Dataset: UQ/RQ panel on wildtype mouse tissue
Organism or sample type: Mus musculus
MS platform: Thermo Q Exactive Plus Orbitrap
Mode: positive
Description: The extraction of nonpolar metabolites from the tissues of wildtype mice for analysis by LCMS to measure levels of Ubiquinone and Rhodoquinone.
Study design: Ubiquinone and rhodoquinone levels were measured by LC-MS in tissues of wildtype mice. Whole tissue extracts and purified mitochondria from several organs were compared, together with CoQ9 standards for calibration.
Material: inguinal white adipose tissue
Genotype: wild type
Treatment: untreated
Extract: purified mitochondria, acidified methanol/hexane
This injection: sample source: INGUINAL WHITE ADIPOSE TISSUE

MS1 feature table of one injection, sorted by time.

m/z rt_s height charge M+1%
629.5 498 1.6e4 - -
884.8 498 2.8e4 - -
688.5 498 3.0e4 - -
904.8 499 7.3e4 - -
604.5 499 4.0e4 - -
906.9 499 3.1e4 - -
616.6 499 3.0e4 - -
702.5 499 1.9e4 - -
702.4 499 1.8e4 - -
681.5 499 5.0e4 - -
938.7 499 1.8e4 - -
632.6 499 1.7e4 - -
612.6 499 5.6e4 1 44
610.6 499 3.6e4 1 47
628.5 499 3.6e4 1 38
600.5 499 2.9e4 - -
841.7 499 2.0e4 - -
843.7 499 1.5e4 - -
603.5 499 9.8e4 - -
616.6 499 3.3e4 - -
688.5 499 3.1e4 - -
717.6 499 1.6e4 - -
883.8 500 5.6e4 1 66
766.5 500 3.0e4 - -
601.5 500 1.7e4 1 26
610.6 500 4.4e4 - -
906.9 500 3.3e4 - -
938.7 500 1.5e4 - -
628.5 500 3.8e4 - -
611.6 500 2.0e4 - -
702.5 500 1.8e4 - -
766.5 500 3.2e4 - -
640.6 500 2.5e4 - -
604.6 500 2.2e4 - -
905.9 501 3.2e4 - -
879.8 501 2.6e4 - -
669.6 501 2.2e4 - -
610.2 501 1.7e4 - -
603.5 501 8.8e4 1 40
681.5 501 6.4e4 - -
612.6 501 5.0e4 - -
672.5 501 3.0e4 - -
899.8 501 6.1e4 - -
628.5 501 3.4e4 - -
638.6 501 2.7e4 1 45
669.6 501 2.0e4 - -
616.6 501 3.3e4 - -
906.9 501 2.6e4 - -
688.5 502 2.5e4 - -
611.6 502 2.1e4 - -
901.8 502 2.0e4 - -
909.8 502 5.1e4 1 70
905.8 502 2.7e4 - -
604.6 502 3.0e4 - -
601.5 502 2.0e4 - -
883.8 502 6.2e4 - -
904.8 502 4.3e4 - -
878.8 502 4.0e4 - -
644.5 502 3.8e4 - -
766.5 502 3.1e4 - -
910.8 502 3.1e4 - -
702.5 502 1.7e4 - -
900.8 503 4.1e4 - -
688.5 503 3.0e4 - -
906.9 503 3.0e4 - -
884.8 503 3.1e4 - -
744.6 503 1.5e4 - -
941.7 503 2.7e4 - -
669.6 503 2.2e4 - -
610.6 503 3.5e4 - -
904.8 503 3.5e4 - -
638.6 503 2.8e4 1 45
716.6 503 2.4e4 - -
628.5 503 3.7e4 - -
702.5 503 1.8e4 - -
932.9 504 1.6e4 - -
638.6 504 3.2e4 1 39
616.6 504 3.3e4 - -
884.8 504 3.0e4 - -
910.8 504 2.2e4 - -
603.5 504 9.5e4 1 42
612.6 504 5.2e4 1 46
610.6 504 4.4e4 - -
686.4 504 3.7e4 1 29
943.7 504 2.1e4 - -
704.5 504 1.9e4 - -
628.5 504 3.9e4 - -
640.6 504 2.5e4 - -
697.7 504 2.0e4 - -
610.2 504 1.6e4 - -
904.9 504 2.8e4 - -
906.9 504 2.6e4 - -
883.8 505 4.6e4 - -
672.5 505 3.2e4 - -
644.5 505 3.3e4 - -
906.9 505 2.8e4 - -
884.8 505 2.6e4 - -
681.5 505 6.5e4 - -
610.6 505 4.3e4 - -
640.6 505 2.6e4 - -
615.6 506 7.2e4 - -
644.5 506 4.0e4 - -
669.6 506 2.8e4 1 29
630.6 506 2.2e4 - -
629.5 506 2.0e4 - -
603.5 506 8.6e4 - -
696.7 506 3.9e4 - -
883.8 506 3.3e4 - -
906.9 506 2.6e4 - -
616.6 506 3.9e4 - -
766.5 507 3.3e4 - -
688.5 507 3.1e4 - -
681.5 507 6.5e4 - -
610.6 507 4.6e4 - -
638.6 507 2.8e4 - -
656.5 507 1.5e4 - -
696.6 507 3.9e4 - -
942.7 507 1.6e4 - -
612.6 508 5.1e4 1 47
628.5 508 3.9e4 - -
649.4 508 2.1e4 - -
641.4 508 6.1e4 - -
669.6 508 2.5e4 - -
716.5 508 2.2e4 - -
611.6 508 2.1e4 - -
672.5 508 3.2e4 - -
904.8 508 1.7e4 - -
610.6 509 4.4e4 - -
615.6 509 8.4e4 1 43
644.5 509 3.9e4 - -
640.6 509 3.0e4 - -
688.5 509 2.7e4 - -
658.5 509 2.7e4 - -
669.6 509 2.7e4 - -
943.7 509 1.9e4 - -
603.5 509 1.1e5 1 37
620.4 509 8.2e4 - -
612.6 509 5.9e4 1 37
766.5 509 3.3e4 - -
631.6 509 2.9e4 1 57
906.9 509 2.3e4 - -
936.7 509 2.3e4 - -
865.7 509 2.2e4 - -
702.4 509 1.8e4 - -
843.7 509 1.6e4 - -
858.7 509 1.5e4 1 67
619.4 509 1.5e4 - -
672.5 509 3.0e4 - -
644.5 509 2.8e4 - -
610.6 509 4.4e4 - -
669.6 509 2.3e4 - -
716.5 509 1.9e4 - -
681.5 510 6.1e4 - -
603.5 510 8.7e4 - -
616.6 510 3.6e4 - -
613.6 510 2.4e4 - -
697.7 510 2.1e4 - -
702.5 510 1.7e4 - -
639.6 510 1.6e4 - -
641.4 510 4.0e4 - -
610.2 510 1.5e4 - -
603.5 510 9.4e4 - -
906.9 510 2.6e4 - -
631.6 510 2.1e4 - -
874.8 510 1.7e4 - -
605.5 510 1.7e4 1 28
716.5 511 2.3e4 - -
667.6 511 1.5e4 - -
669.6 511 2.4e4 - -
610.6 511 4.6e4 - -
638.6 511 3.0e4 - -
628.5 511 3.9e4 - -
943.7 511 2.0e4 - -
906.8 511 2.2e4 - -
616.6 512 3.7e4 - -
610.6 512 4.4e4 - -
644.5 512 3.5e4 - -
672.5 512 3.0e4 - -
669.6 512 2.2e4 - -
702.5 512 1.9e4 - -
612.6 512 6.1e4 - -
634.5 512 6.1e4 - -
616.6 512 3.4e4 - -
631.6 512 2.8e4 - -
661.5 512 2.5e4 - -
716.5 512 2.4e4 - -
616.6 513 3.6e4 - -
669.6 513 2.9e4 - -
640.6 513 2.9e4 1 43
613.6 513 2.7e4 - -
938.7 513 2.2e4 - -
603.5 513 1.1e5 - -
610.6 513 5.0e4 - -
775.6 513 1.7e4 - -
638.6 513 2.7e4 - -
601.5 513 1.9e4 1 47
641.4 513 3.0e4 - -
611.6 514 2.2e4 - -
681.5 514 6.3e4 - -
668.6 514 5.6e4 1 45
716.6 514 2.3e4 - -
672.5 514 2.9e4 - -
640.6 514 2.5e4 - -
611.7 514 1.9e4 - -
603.5 514 9.4e4 - -
612.6 514 5.4e4 - -
906.8 514 2.6e4 - -
702.4 514 1.9e4 - -
616.6 514 3.9e4 - -
641.4 514 5.8e4 - -
688.5 514 3.0e4 - -
610.6 515 4.7e4 - -
620.4 515 7.3e4 - -
612.6 515 4.5e4 1 52
628.5 515 3.6e4 - -
697.7 515 1.9e4 - -
640.6 515 3.0e4 1 51
702.5 515 2.1e4 1 53
601.5 515 1.6e4 - -
644.5 515 3.7e4 - -
697.7 516 1.8e4 - -
688.5 516 2.8e4 - -
629.5 516 1.7e4 - -
603.5 516 1.1e5 1 44
612.6 516 5.4e4 - -
640.6 516 2.7e4 - -
644.5 516 3.9e4 - -
638.6 516 3.1e4 - -
716.5 516 2.4e4 - -
776.6 516 1.5e4 - -
906.9 516 2.4e4 - -
603.5 517 1.0e5 1 23
669.6 517 2.6e4 - -
906.8 517 2.4e4 - -
688.5 517 2.5e4 - -
610.6 517 4.7e4 - -
660.5 518 2.3e4 - -
612.6 518 6.4e4 - -
628.5 518 3.5e4 - -
702.5 518 2.1e4 - -
680.5 518 1.2e5 - -
603.5 518 1.0e5 - -
638.6 518 2.9e4 - -
631.6 518 2.6e4 - -
669.6 518 2.5e4 - -
908.7 518 1.8e4 - -
615.6 518 8.9e4 1 43
641.4 518 6.9e4 - -
702.4 518 1.8e4 - -
696.7 518 4.2e4 - -
628.5 518 3.9e4 - -
672.5 518 2.9e4 - -
788.9 518 2.2e4 - -
641.4 518 5.2e4 - -
726.5 518 2.3e4 - -
716.6 518 2.2e4 1 52
906.9 518 2.2e4 - -
688.5 519 2.8e4 - -
697.7 519 2.1e4 1 25
610.6 519 4.9e4 - -
702.5 519 1.7e4 1 56
612.6 519 5.2e4 - -
672.5 520 2.8e4 - -
640.6 520 2.7e4 - -
620.4 520 7.3e4 - -
688.5 520 2.5e4 - -
903.6 520 1.7e4 - -
629.5 520 1.6e4 - -
612.6 520 5.1e4 1 45
638.6 520 2.8e4 - -
766.5 521 3.1e4 - -
601.5 521 1.7e4 1 27
672.5 521 3.0e4 - -
686.4 521 3.5e4 - -
616.6 521 4.0e4 - -
603.5 521 1.1e5 - -
610.6 521 5.0e4 - -
631.6 521 3.0e4 1 51
697.7 521 2.2e4 - -
874.8 521 2.0e4 - -
640.6 521 2.9e4 1 49
601.5 521 1.5e4 1 50
902.5 521 1.8e4 - -
908.7 521 1.6e4 - -
638.6 522 2.6e4 - -
789.9 522 1.5e4 1 43
696.6 522 3.9e4 1 43
641.4 522 7.2e4 - -
612.6 522 6.7e4 1 46
911.7 522 5.8e4 - -
909.7 522 5.8e4 - -
614.6 522 5.4e4 - -
918.7 522 3.4e4 - -
688.5 522 2.9e4 - -
865.7 522 2.9e4 1 63
915.7 522 2.7e4 - -
938.7 522 2.5e4 - -
630.6 522 2.3e4 - -
702.5 522 2.1e4 1 50
843.7 522 1.9e4 - -
857.6 522 1.6e4 - -
766.5 522 3.1e4 - -
660.5 522 2.3e4 - -
629.5 522 1.6e4 - -
906.8 522 1.8e4 - -
702.4 523 1.6e4 1 69
766.6 523 3.3e4 - -
644.5 523 4.1e4 - -
638.6 523 2.4e4 - -
908.7 523 1.8e4 - -
631.6 523 2.4e4 1 60
669.6 523 2.3e4 - -
641.4 523 3.5e4 - -
658.5 523 2.8e4 - -
909.7 524 4.4e4 - -
628.5 524 3.6e4 - -
688.5 524 2.7e4 - -
638.6 524 2.5e4 - -
697.6 524 1.9e4 - -
716.5 524 2.3e4 - -
610.6 524 4.6e4 - -
644.5 524 4.0e4 - -
766.5 524 3.1e4 - -
669.6 524 2.3e4 - -
688.5 525 3.1e4 - -
635.5 525 3.3e4 - -
892.7 525 1.7e4 - -
641.4 525 5.7e4 - -
908.7 525 1.6e4 - -
688.5 525 2.6e4 - -
632.6 525 1.5e4 - -
672.5 525 3.3e4 - -
613.6 525 2.4e4 - -
630.6 525 1.7e4 - -
638.6 526 3.1e4 - -
603.5 526 9.1e4 - -
610.6 526 4.5e4 - -
628.5 526 3.7e4 - -
640.6 526 2.6e4 - -
716.5 526 2.3e4 - -
689.5 526 1.7e4 - -
669.6 527 2.2e4 - -
615.6 527 8.9e4 1 48
696.6 527 3.8e4 - -
883.7 527 3.5e4 - -
600.5 527 3.5e4 1 43
631.6 527 2.6e4 - -
603.5 527 1.1e5 - -
612.6 527 6.1e4 - -
628.5 527 3.9e4 1 37
688.5 527 2.7e4 - -
702.4 527 2.3e4 - -
697.7 528 1.8e4 - -
611.6 528 2.2e4 - -
685.4 528 7.7e4 - -
641.4 528 7.6e4 - -
640.6 528 2.8e4 1 49
604.5 528 4.4e4 1 44
615.6 528 9.8e4 1 43
610.6 528 4.8e4 1 42
628.5 528 3.8e4 - -
702.5 528 2.0e4 - -
656.5 528 1.5e4 - -
908.7 528 1.5e4 - -
668.6 529 4.9e4 - -
644.5 529 4.0e4 - -
644.5 529 3.7e4 - -
638.6 529 2.8e4 - -
716.6 529 2.3e4 - -
610.6 529 4.1e4 - -
672.5 529 3.0e4 - -
638.6 529 1.9e4 - -
858.7 529 1.6e4 - -
700.6 529 1.6e4 - -
601.5 529 1.5e4 - -
688.5 530 2.9e4 - -
669.6 530 2.2e4 - -
613.6 530 2.1e4 - -
716.5 530 2.1e4 - -
702.4 530 1.8e4 - -
680.5 530 1.2e5 - -
696.7 530 3.9e4 - -
640.6 530 2.7e4 - -
603.5 530 1.1e5 - -
612.6 530 5.6e4 - -
610.6 530 4.8e4 - -
935.7 530 3.9e4 - -
629.5 530 1.6e4 - -
766.5 531 3.2e4 - -
638.6 531 2.5e4 - -
716.6 531 2.3e4 - -
640.6 531 2.6e4 - -
603.5 531 1.1e5 1 38
641.4 531 7.0e4 - -
610.6 531 4.6e4 - -
638.6 531 1.9e4 - -
669.6 531 2.1e4 - -
672.5 532 3.1e4 - -
603.5 532 1.1e5 - -
612.6 532 5.3e4 1 39
